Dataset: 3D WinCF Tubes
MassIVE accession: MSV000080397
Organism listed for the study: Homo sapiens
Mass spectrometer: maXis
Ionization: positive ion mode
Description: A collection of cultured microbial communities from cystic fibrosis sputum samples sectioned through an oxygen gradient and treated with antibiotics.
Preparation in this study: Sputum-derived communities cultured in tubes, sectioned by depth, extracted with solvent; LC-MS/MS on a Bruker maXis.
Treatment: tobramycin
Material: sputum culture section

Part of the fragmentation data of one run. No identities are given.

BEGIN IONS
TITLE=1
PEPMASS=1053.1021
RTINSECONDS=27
923.998 8
923.231 7
923.003 38
922.157 4
922.010 100
892.830 6
191.988 6
190.013 9
136.058 24
133.094 11
132.097 10
END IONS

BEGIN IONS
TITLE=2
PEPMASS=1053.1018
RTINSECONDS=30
924.018 7
923.015 25
922.175 6
922.008 100
921.575 4
810.400 4
702.354 5
551.201 5
221.038 4
214.060 5
168.067 5
153.054 4
132.100 12
112.898 4
END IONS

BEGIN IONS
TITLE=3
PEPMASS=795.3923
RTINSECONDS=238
592.289 17
527.315 15
517.258 26
417.215 20
385.169 18
376.182 25
332.139 21
331.122 100
260.155 21
229.117 28
217.096 17
216.139 19
215.138 73
202.116 16
184.117 18
165.063 17
145.060 16
127.044 18
END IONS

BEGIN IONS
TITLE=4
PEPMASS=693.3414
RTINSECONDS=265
467.268 13
373.112 13
334.147 14
315.159 17
312.147 16
282.182 15
251.102 15
245.189 15
216.140 20
215.136 100
204.110 14
201.128 14
200.159 13
183.148 16
163.105 22
120.077 44
96.041 13
86.092 21
END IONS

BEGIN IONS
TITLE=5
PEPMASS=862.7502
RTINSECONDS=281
675.274 40
628.356 20
544.233 18
497.268 17
479.277 22
415.189 19
411.261 16
387.194 18
380.222 19
267.134 17
245.093 20
227.100 16
217.118 26
199.145 17
189.109 18
187.104 100
136.072 24
104.053 20
END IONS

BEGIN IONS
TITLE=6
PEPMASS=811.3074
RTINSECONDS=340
561.409 6
557.901 8
427.133 12
426.138 21
425.135 100
424.061 8
395.974 6
379.744 5
375.221 6
359.050 7
355.046 5
333.153 6
313.165 6
291.226 6
196.896 6
122.095 6
86.095 7
84.074 6
END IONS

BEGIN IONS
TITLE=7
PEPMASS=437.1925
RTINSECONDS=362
437.192 100
329.163 10
303.121 11
291.232 10
272.840 12
244.170 9
241.083 11
223.062 9
220.941 10
208.100 9
202.054 11
199.106 10
171.083 12
115.152 13
109.099 10
101.069 9
101.055 9
77.037 11
END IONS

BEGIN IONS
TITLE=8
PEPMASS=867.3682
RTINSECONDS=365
456.168 5
455.170 20
454.170 38
453.167 100
438.197 5
437.197 8
143.006 5
END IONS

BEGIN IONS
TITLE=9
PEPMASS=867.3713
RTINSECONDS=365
456.168 4
455.168 14
454.171 43
453.167 100
437.190 7
END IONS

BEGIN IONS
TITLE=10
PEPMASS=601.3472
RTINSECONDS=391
324.162 20
323.159 100
322.270 11
282.275 5
END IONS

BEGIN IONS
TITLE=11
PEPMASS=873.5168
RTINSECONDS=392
836.462 10
598.355 7
597.337 14
596.335 48
595.412 13
595.330 100
595.263 8
594.260 12
566.317 9
542.328 7
539.254 7
491.222 6
483.249 9
430.224 6
353.163 9
335.150 20
282.276 7
104.106 14
END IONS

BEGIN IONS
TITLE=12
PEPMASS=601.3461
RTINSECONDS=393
543.342 5
525.167 6
483.249 15
411.257 7
344.086 5
340.295 8
330.173 6
325.283 5
325.125 6
324.163 31
323.272 8
323.157 100
322.269 21
298.046 5
282.276 6
171.109 6
104.105 7
95.868 5
END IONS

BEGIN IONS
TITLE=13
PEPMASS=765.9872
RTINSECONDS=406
764.465 6
627.533 10
520.331 7
519.322 25
518.438 7
518.321 100
496.395 7
488.947 6
461.272 6
459.249 13
454.293 7
365.322 6
201.125 7
184.075 14
134.092 7
105.114 8
104.104 22
86.095 7
END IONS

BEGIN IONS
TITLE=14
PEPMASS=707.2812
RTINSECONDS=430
367.133 5
366.140 18
365.136 100
184.072 11
163.072 6
END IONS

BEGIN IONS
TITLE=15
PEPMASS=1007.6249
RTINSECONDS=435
974.155 9
748.468 9
547.340 13
526.398 10
526.286 20
525.374 19
524.375 13
508.288 12
497.423 9
482.327 50
427.244 11
345.315 10
343.304 10
342.310 20
341.304 100
333.113 14
184.068 19
90.087 10
END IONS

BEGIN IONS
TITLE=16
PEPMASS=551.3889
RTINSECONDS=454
473.308 15
343.036 13
337.317 13
325.330 15
323.919 14
295.157 12
293.173 14
291.216 12
258.179 12
184.072 100
153.175 17
124.999 19
115.960 13
111.103 14
104.105 51
98.982 14
94.973 16
81.066 14
END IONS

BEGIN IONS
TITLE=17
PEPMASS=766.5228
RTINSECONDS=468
762.588 14
627.526 25
608.491 14
608.389 26
607.495 22
589.481 36
571.462 20
509.413 14
508.408 38
507.404 53
467.373 48
376.238 17
313.269 24
277.216 24
239.230 14
185.076 15
184.071 100
164.006 16
END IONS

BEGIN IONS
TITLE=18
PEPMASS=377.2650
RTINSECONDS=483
360.332 44
265.117 42
257.100 40
225.157 44
223.157 51
209.899 42
203.792 48
196.102 44
195.092 75
194.075 50
190.097 45
184.069 50
182.080 100
167.105 43
157.097 39
143.106 39
143.080 47
138.104 51
END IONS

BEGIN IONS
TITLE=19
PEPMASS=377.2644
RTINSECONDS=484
347.342 23
312.294 49
237.154 25
221.124 30
196.085 36
184.068 31
183.094 26
182.081 100
177.013 29
145.046 25
144.080 32
143.085 24
133.085 26
129.067 27
124.994 50
121.063 24
120.074 33
117.977 36
END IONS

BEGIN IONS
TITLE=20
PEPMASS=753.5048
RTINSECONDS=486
694.528 14
613.582 13
578.520 13
389.252 35
388.244 73
385.960 13
379.249 13
377.231 12
371.220 14
330.199 12
197.036 12
185.079 14
184.071 100
183.205 14
138.053 13
98.982 13
97.102 13
86.091 14
END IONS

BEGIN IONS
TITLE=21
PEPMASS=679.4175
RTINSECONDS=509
679.419 100
551.335 4
529.313 2
495.264 2
491.247 2
435.186 3
416.172 4
381.256 2
353.260 2
325.188 2
324.192 4
323.187 7
269.131 2
268.123 3
267.121 3
219.166 2
184.072 4
162.051 2
END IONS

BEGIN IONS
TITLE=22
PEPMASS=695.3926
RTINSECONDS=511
695.392 100
693.402 12
693.145 12
692.570 15
619.436 11
610.508 13
351.269 14
322.793 12
304.252 15
262.106 11
245.190 13
243.149 13
211.142 18
199.151 12
175.111 11
173.128 14
98.058 13
89.054 13
END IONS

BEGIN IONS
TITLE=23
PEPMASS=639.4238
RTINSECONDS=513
639.425 30
637.319 10
586.279 11
583.363 12
325.208 11
311.142 10
297.134 10
278.139 11
269.701 11
249.162 10
224.040 11
219.170 100
189.109 14
165.106 14
163.113 10
163.019 11
156.116 12
146.982 11
END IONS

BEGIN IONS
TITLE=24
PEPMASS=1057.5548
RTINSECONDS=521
782.558 5
659.273 5
637.296 5
425.313 6
425.213 5
424.326 5
424.262 5
423.265 10
422.355 5
422.258 39
421.335 5
421.256 100
418.277 6
417.302 7
354.870 5
270.119 5
227.127 10
224.123 5
END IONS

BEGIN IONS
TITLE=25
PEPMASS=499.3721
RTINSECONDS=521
497.395 20
390.187 20
255.142 24
254.139 33
237.130 48
236.126 100
234.111 36
219.119 40
218.113 17
209.132 17
206.117 19
197.076 32
184.072 19
182.122 28
181.118 41
163.110 25
151.074 21
124.107 24
END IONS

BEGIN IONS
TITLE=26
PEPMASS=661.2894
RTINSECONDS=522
661.291 22
659.365 16
659.286 100
607.388 10
552.330 8
474.247 9
433.781 8
415.177 11
395.180 9
352.306 10
351.252 8
351.196 9
350.307 12
350.253 9
349.272 11
335.219 14
268.120 8
184.070 11
END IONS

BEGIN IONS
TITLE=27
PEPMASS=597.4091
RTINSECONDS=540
394.804 17
389.215 16
367.231 17
366.226 18
334.163 26
293.155 26
292.153 100
275.143 29
274.143 34
259.224 17
246.146 79
229.139 19
228.135 47
227.126 16
203.100 15
195.132 16
184.150 17
150.122 24
END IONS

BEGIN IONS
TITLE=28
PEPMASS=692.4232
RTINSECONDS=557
692.426 100
690.420 24
629.410 17
577.530 16
551.483 16
446.203 18
421.764 20
419.278 18
395.247 19
365.277 16
302.186 17
241.197 16
185.079 17
184.068 41
181.048 20
173.120 18
105.106 17
81.000 22
END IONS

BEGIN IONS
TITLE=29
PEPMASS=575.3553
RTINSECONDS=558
575.355 100
573.419 14
516.340 16
515.327 15
464.219 16
463.229 40
403.212 18
351.109 17
319.213 11
312.691 11
270.099 15
251.090 25
232.097 11
223.102 12
205.084 30
187.146 10
124.078 11
117.065 14
END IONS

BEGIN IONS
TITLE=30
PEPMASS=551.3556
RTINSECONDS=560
551.354 96
549.339 81
491.327 19
490.323 24
489.313 18
440.228 20
439.232 66
437.209 32
412.388 20
411.383 26
264.266 36
251.091 43
250.140 44
207.063 18
205.088 42
197.074 21
185.079 100
179.071 31
END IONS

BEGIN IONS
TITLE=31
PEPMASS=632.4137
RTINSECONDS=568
632.410 100
630.405 18
572.392 14
520.284 16
516.318 9
460.264 10
293.169 9
280.149 13
269.101 12
266.136 30
252.095 9
251.087 20
233.079 12
223.094 10
211.097 24
209.078 10
205.084 26
187.071 10
END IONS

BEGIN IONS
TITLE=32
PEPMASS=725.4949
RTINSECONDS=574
686.424 23
685.433 53
420.238 43
402.230 27
366.185 38
364.173 58
347.168 35
346.161 91
328.152 34
324.177 48
318.168 26
307.172 23
306.170 100
288.161 24
282.147 27
272.169 25
260.162 51
184.073 26
END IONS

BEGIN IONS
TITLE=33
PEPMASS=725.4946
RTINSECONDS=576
664.515 19
421.242 20
420.239 28
402.224 18
379.225 18
374.243 21
366.190 16
364.175 49
347.169 22
346.163 100
328.155 30
324.175 25
318.172 29
306.169 38
300.159 20
288.164 20
277.153 21
184.070 54
END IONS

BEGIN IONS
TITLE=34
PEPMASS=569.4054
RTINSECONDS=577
566.374 16
524.275 15
263.105 15
254.074 39
253.069 67
235.058 64
225.071 25
209.078 46
207.063 48
206.043 15
191.070 28
181.084 40
181.048 100
179.066 27
163.075 15
161.057 31
146.089 14
135.038 17
END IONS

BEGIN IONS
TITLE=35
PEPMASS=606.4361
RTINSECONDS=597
606.434 77
494.313 40
435.296 19
434.292 59
337.176 48
336.180 41
323.171 22
322.165 49
277.163 22
276.157 100
264.266 22
261.130 20
258.148 47
235.132 36
217.119 57
190.123 40
149.090 31
121.098 24
END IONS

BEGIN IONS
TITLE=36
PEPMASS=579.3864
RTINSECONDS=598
579.386 100
577.371 84
535.324 15
468.266 25
467.261 13
466.254 18
465.242 34
434.403 11
409.186 11
365.197 11
282.199 10
276.197 10
212.093 11
209.090 10
184.072 10
118.085 13
118.028 11
111.114 10
END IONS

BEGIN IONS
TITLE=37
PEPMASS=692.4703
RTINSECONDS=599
692.468 100
690.553 12
689.675 12
689.518 41
634.458 14
633.453 25
632.450 76
610.466 13
581.351 17
580.355 12
521.338 12
520.326 22
498.340 15
424.340 15
331.113 14
228.085 14
200.089 13
184.073 32
END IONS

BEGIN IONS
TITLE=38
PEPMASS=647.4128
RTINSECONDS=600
647.413 100
645.614 13
645.482 18
588.401 18
587.392 20
535.283 13
475.274 17
353.209 10
283.148 11
281.142 18
264.270 14
263.131 20
238.853 10
235.133 24
232.911 12
176.152 10
140.912 12
105.069 10
END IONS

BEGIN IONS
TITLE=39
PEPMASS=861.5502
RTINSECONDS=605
861.547 20
858.526 19
731.414 20
693.364 12
676.343 12
675.350 18
637.303 18
619.288 18
582.234 16
581.235 39
564.234 12
563.232 33
528.304 39
527.300 100
472.242 19
471.237 85
416.179 24
415.176 83
END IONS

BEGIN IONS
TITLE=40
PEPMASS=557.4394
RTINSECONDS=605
557.440 100
555.423 12
518.881 7
496.351 6
491.350 6
479.342 6
439.492 6
407.793 9
370.297 6
311.289 6
231.105 6
221.145 6
208.126 6
184.069 7
170.052 6
123.107 7
101.053 8
87.041 8
END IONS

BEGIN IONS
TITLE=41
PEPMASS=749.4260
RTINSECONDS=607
745.492 13
731.406 13
686.488 14
632.715 12
605.543 17
604.549 20
563.219 14
529.298 12
527.303 24
472.240 13
471.237 32
416.182 12
415.174 16
289.167 12
185.076 12
184.070 100
163.105 24
100.869 11
END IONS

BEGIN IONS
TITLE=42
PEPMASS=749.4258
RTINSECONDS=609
747.611 11
747.503 12
606.552 17
604.535 35
542.486 14
539.508 11
527.300 10
471.237 14
387.300 10
373.206 14
334.163 30
323.182 9
310.133 9
229.144 16
185.073 18
184.071 100
163.107 14
95.083 18
END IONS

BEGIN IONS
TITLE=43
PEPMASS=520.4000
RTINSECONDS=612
520.396 34
409.274 12
408.277 17
297.150 13
296.150 22
278.138 40
251.148 14
250.142 100
232.135 37
208.133 10
191.107 24
190.122 10
184.067 13
181.119 9
170.128 8
149.095 16
133.097 8
99.905 8
END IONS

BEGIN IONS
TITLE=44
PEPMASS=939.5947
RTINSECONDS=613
939.600 100
812.609 12
751.438 13
750.442 15
749.433 12
732.408 28
726.556 15
694.381 15
638.296 15
582.236 18
581.225 17
528.301 21
527.296 17
472.251 15
471.233 34
417.168 17
404.203 18
219.174 12
END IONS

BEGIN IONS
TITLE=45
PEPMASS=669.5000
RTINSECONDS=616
666.486 30
610.466 26
605.390 22
368.201 20
350.193 24
308.148 39
294.131 100
276.119 21
251.149 26
251.091 95
250.142 92
223.090 23
210.073 22
208.133 26
205.084 21
164.067 28
123.832 18
101.067 21
END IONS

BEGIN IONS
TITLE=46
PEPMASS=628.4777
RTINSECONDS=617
626.470 21
569.450 21
544.354 21
464.317 20
427.314 20
341.308 20
339.287 18
281.135 36
253.097 19
239.050 31
233.231 19
225.077 100
209.022 19
207.065 32
197.069 18
190.059 21
180.070 18
105.067 18
END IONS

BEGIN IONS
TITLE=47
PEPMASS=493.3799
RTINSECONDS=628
493.381 18
452.328 16
451.333 50
435.333 9
434.326 19
433.320 86
407.377 9
406.329 37
405.327 100
399.308 9
383.215 11
182.088 9
181.048 41
165.099 9
153.050 19
137.068 11
115.099 9
109.062 36
END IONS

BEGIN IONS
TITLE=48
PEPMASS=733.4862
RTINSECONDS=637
733.485 56
731.525 8
730.516 5
729.536 6
674.467 19
673.467 15
615.499 5
591.536 10
575.499 5
561.343 9
489.508 6
466.981 5
298.104 5
269.104 5
261.245 5
186.074 8
185.073 7
184.071 100
END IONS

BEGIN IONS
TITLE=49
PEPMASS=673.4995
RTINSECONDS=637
673.499 100
671.438 14
670.625 18
670.435 24
586.530 16
519.364 14
395.220 13
391.301 14
391.243 21
386.304 12
335.220 32
321.141 12
283.263 12
275.154 15
235.068 14
133.100 13
133.084 13
119.081 48
END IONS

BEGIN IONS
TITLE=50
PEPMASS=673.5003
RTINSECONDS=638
673.501 100
671.487 26
671.422 16
670.424 22
573.412 14
530.370 15
459.404 14
437.055 15
393.222 14
335.224 15
292.156 14
279.228 16
264.998 15
259.205 13
245.184 20
177.108 14
155.080 13
85.101 16
END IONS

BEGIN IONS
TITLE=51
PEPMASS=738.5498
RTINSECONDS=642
738.549 100
735.471 8
735.449 11
734.565 8
734.525 11
577.517 9
565.377 8
563.370 8
391.269 16
341.301 7
331.135 8
313.268 11
311.114 7
274.100 7
263.085 7
184.072 69
183.102 8
137.131 8
END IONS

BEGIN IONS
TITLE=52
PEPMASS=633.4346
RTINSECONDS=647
633.433 100
631.479 14
600.466 11
576.348 12
523.330 13
521.306 35
479.255 13
409.181 17
283.134 10
280.265 10
238.227 16
221.183 11
205.125 11
189.120 11
176.070 11
149.055 11
139.078 12
121.060 13
END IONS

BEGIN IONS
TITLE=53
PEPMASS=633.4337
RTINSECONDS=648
633.434 100
630.588 13
533.432 10
522.317 14
521.308 27
477.313 9
348.177 9
335.090 9
299.318 10
289.187 9
283.315 9
251.126 9
195.065 9
194.156 9
191.025 9
162.051 9
156.136 9
97.069 10
END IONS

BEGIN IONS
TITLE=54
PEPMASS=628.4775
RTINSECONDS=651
369.188 22
313.129 17
297.132 22
295.119 39
257.065 21
251.124 21
241.069 59
239.055 100
221.044 64
195.062 31
193.048 19
181.083 18
179.026 15
177.053 20
171.014 14
165.059 16
149.058 19
103.054 15
END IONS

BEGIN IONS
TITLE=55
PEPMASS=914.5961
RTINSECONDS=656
914.596 100
910.716 19
856.566 16
854.555 32
419.194 18
418.183 18
378.184 33
369.120 21
360.162 15
351.107 18
311.115 17
307.071 15
289.867 15
206.906 15
191.002 21
148.931 15
122.966 16
86.089 18
END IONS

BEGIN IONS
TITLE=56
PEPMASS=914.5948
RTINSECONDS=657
914.598 100
911.727 13
555.026 11
537.310 11
421.201 11
419.192 18
418.171 11
407.170 29
383.163 18
378.189 14
360.177 11
358.165 11
351.106 31
335.217 12
326.097 12
283.054 11
226.949 12
185.117 13
END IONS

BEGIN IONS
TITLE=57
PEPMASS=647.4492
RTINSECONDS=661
647.447 100
587.426 20
559.404 20
535.321 23
475.306 12
434.287 13
350.158 13
323.167 12
322.163 20
304.155 19
286.145 39
240.133 11
229.069 17
211.059 40
193.049 23
190.122 20
149.057 11
137.056 12
END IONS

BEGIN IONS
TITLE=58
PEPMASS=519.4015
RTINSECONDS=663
519.401 100
517.343 7
516.511 8
477.403 9
406.406 9
370.979 8
248.121 8
238.153 7
237.176 7
237.143 8
199.109 7
184.066 7
151.149 10
133.982 10
128.064 11
110.946 11
109.097 9
91.046 7
END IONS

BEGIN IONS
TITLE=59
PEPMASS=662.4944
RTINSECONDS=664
662.499 100
660.658 8
659.487 9
618.659 6
601.449 7
572.513 7
551.377 11
550.372 27
448.303 6
421.291 10
420.307 32
376.247 6
337.160 16
264.115 6
179.095 6
169.054 7
153.086 6
98.916 6
END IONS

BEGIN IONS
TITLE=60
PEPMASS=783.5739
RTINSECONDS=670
783.568 18
781.599 8
724.493 14
723.565 8
723.501 14
719.566 7
666.474 7
647.449 10
600.507 8
599.556 10
599.503 13
577.517 12
351.140 13
315.132 8
185.066 8
184.072 100
146.978 43
84.089 9
END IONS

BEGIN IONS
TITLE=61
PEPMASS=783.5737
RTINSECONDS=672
783.564 19
726.546 7
724.504 22
723.485 17
601.533 7
599.492 14
381.222 9
251.099 7
215.159 7
197.899 9
184.070 100
176.036 7
164.010 7
161.129 7
155.149 7
146.980 8
140.165 7
132.104 9
END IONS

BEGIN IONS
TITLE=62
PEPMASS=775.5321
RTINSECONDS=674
775.532 100
773.586 10
772.606 11
772.529 9
771.529 11
756.557 8
664.420 8
663.403 11
657.504 8
647.476 8
599.351 8
382.157 9
307.084 12
270.112 8
269.105 8
184.072 50
154.094 8
139.827 9
END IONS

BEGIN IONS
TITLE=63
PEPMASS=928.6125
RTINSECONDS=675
928.611 100
926.661 9
925.693 14
869.644 9
846.571 8
740.468 8
541.866 8
451.218 13
438.685 8
390.190 24
345.182 9
326.174 8
287.206 8
247.164 8
204.122 9
119.093 11
101.055 10
87.040 18
END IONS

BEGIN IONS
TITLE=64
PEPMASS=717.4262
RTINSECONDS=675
717.424 30
715.514 15
649.479 13
648.584 21
648.449 22
647.448 22
577.517 34
498.282 48
497.279 100
474.268 15
441.212 19
419.263 13
402.073 14
363.173 18
193.155 19
184.073 28
151.111 18
135.082 15
END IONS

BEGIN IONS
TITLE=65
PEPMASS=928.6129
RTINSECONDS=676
928.617 100
925.716 19
631.522 14
503.329 16
391.188 14
390.196 25
363.183 14
360.955 14
344.190 14
298.218 13
233.179 13
231.126 18
229.106 14
225.885 18
215.124 13
148.982 14
125.087 14
124.080 14
END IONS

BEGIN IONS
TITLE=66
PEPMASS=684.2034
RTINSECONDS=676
682.554 14
629.489 15
431.093 17
430.091 35
429.093 48
360.028 20
359.073 14
359.027 56
356.073 36
355.069 100
341.018 30
299.055 26
293.162 14
239.093 21
225.042 24
221.084 22
149.040 18
142.857 15
END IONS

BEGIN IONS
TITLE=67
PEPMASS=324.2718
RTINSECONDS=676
324.273 100
306.187 14
294.110 20
292.095 9
265.105 11
255.125 11
254.157 8
235.072 12
209.119 12
197.014 12
181.125 8
154.069 10
149.096 12
120.982 10
113.027 10
112.016 11
100.015 10
99.010 27
END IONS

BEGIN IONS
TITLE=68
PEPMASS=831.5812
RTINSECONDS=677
831.583 100
829.567 33
828.557 37
827.662 14
773.508 23
770.562 14
426.263 15
356.071 17
355.069 23
338.132 21
337.126 28
334.165 14
299.059 18
295.119 36
281.050 23
277.110 36
239.094 18
184.073 30
END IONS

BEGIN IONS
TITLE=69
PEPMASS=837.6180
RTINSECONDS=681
834.545 17
833.530 11
779.593 12
773.516 12
477.294 12
476.307 16
364.177 96
347.171 16
346.164 100
328.154 13
318.169 17
300.160 19
296.114 12
295.118 14
259.098 12
201.105 11
196.080 10
146.977 14
END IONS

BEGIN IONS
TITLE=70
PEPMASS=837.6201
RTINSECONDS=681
835.577 10
834.535 10
782.556 7
661.470 6
476.299 13
424.217 6
366.176 8
365.175 21
364.176 64
348.168 7
347.169 17
346.164 100
328.148 14
318.171 11
295.113 11
282.151 9
216.920 6
199.142 6
END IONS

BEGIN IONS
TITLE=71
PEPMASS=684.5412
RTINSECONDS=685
431.078 16
430.088 17
360.030 15
359.026 49
357.064 21
355.224 18
355.070 27
343.024 15
341.016 26
300.063 21
239.095 18
226.075 26
225.075 100
223.064 15
221.113 21
221.084 16
207.065 31
167.054 20
END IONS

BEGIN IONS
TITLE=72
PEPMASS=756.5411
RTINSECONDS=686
756.541 100
696.571 4
696.516 5
644.415 10
564.426 4
472.276 4
338.158 5
322.152 5
321.156 4
320.148 25
302.131 6
283.117 5
274.141 4
243.081 4
226.079 6
225.076 16
184.072 40
118.082 5
END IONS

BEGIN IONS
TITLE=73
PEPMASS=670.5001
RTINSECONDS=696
670.499 100
668.545 7
667.608 7
560.388 6
559.379 10
558.377 20
550.498 7
446.246 11
328.694 7
309.287 6
309.217 8
277.122 7
251.149 8
200.117 8
177.083 7
165.084 6
148.088 8
105.032 7
END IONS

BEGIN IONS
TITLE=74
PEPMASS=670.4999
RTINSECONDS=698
670.502 100
668.508 4
628.521 3
560.375 3
559.377 8
558.374 32
446.252 11
429.233 2
337.234 3
321.204 3
309.209 3
263.088 3
220.138 3
177.084 3
176.952 2
148.119 3
136.084 3
109.061 3
END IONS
